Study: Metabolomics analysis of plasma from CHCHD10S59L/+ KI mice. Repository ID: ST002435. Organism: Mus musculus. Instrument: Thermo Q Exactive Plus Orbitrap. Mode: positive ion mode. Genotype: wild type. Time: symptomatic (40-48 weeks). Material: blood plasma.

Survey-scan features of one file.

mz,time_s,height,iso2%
225.160,131,6.7e5,-
443.296,131,6.1e5,-
198.110,131,4.7e5,-
159.121,132,6.3e5,-
159.102,132,5.0e5,-
174.055,132,6.4e5,-
514.285,132,5.1e5,-
531.311,132,3.9e5,-
487.351,132,3.1e5,-
291.065,133,3.1e5,-
100.040,133,4.7e5,-
151.062,133,3.6e5,-
108.045,134,1.1e6,-
177.066,134,8.1e5,-
239.078,134,6.2e5,-
256.105,134,4.4e5,-
219.077,134,4.1e5,-
217.155,134,3.1e5,-
127.076,135,3.2e5,-
417.259,135,2.8e5,-
285.218,135,1.1e6,-
271.166,135,2.6e5,-
95.086,136,1.3e6,-
185.165,137,6.8e5,-
183.113,137,2.1e6,-
402.271,137,6.4e5,-
109.032,137,3.5e5,-
166.087,138,7.7e5,-
112.113,138,7.7e5,-
123.081,138,6.9e5,-
139.123,138,3.6e5,-
105.071,138,3.3e5,-
207.150,139,1.3e6,-
259.166,139,1.7e6,-
428.277,139,3.0e5,-
130.160,139,4.5e5,-
304.286,139,3.8e5,-
196.134,140,3.9e5,-
378.165,140,7.5e5,-
377.207,140,6.9e5,-
356.256,140,6.3e5,-
151.112,140,3.7e5,-
243.123,140,3.1e5,-
168.139,141,4.4e5,-
173.129,141,3.7e5,-
240.133,141,2.5e5,-
254.187,141,5.1e5,-
287.197,141,8.4e5,-
222.122,141,6.4e5,-
149.101,141,6.3e5,-
243.143,141,5.5e5,-
293.096,141,4.0e5,-
133.102,141,3.4e5,-
230.139,142,1.1e6,-
219.077,142,4.8e5,-
402.186,142,4.7e5,-
290.208,142,3.9e5,-
264.121,142,1.2e6,-
228.124,142,6.8e5,-
328.234,142,6.5e5,-
237.088,142,5.4e5,-
301.206,142,5.1e5,-
236.138,142,6.9e5,-
152.057,142,2.7e5,-
133.086,142,2.6e5,-
309.142,142,2.6e5,-
137.046,143,1.3e6,-
267.132,143,1.1e6,-
264.109,143,9.3e5,-
438.094,143,7.2e5,-
416.202,143,6.2e5,-
200.238,143,3.5e5,-
241.082,143,3.0e5,-
287.161,143,6.0e5,-
440.091,143,3.0e5,-
468.227,143,6.7e5,37
444.238,144,8.7e5,-
151.116,144,7.9e5,-
326.135,144,3.1e5,-
418.109,144,9.8e5,-
210.124,144,3.5e5,-
391.206,144,3.2e5,-
233.064,144,2.6e5,-
284.150,144,2.6e5,-
430.225,144,6.3e5,-
432.241,144,4.2e5,-
305.158,144,3.9e5,-
288.077,144,2.6e5,-
337.175,144,2.6e5,-
390.222,144,4.3e5,-
298.115,145,7.8e5,-
368.426,145,7.1e5,-
129.070,145,4.1e5,-
538.269,145,3.7e5,-
165.011,145,1.5e6,-
417.222,145,1.2e6,-
85.029,145,6.2e5,-
115.054,145,6.0e5,-
282.090,145,4.9e5,-
219.027,145,3.9e5,-
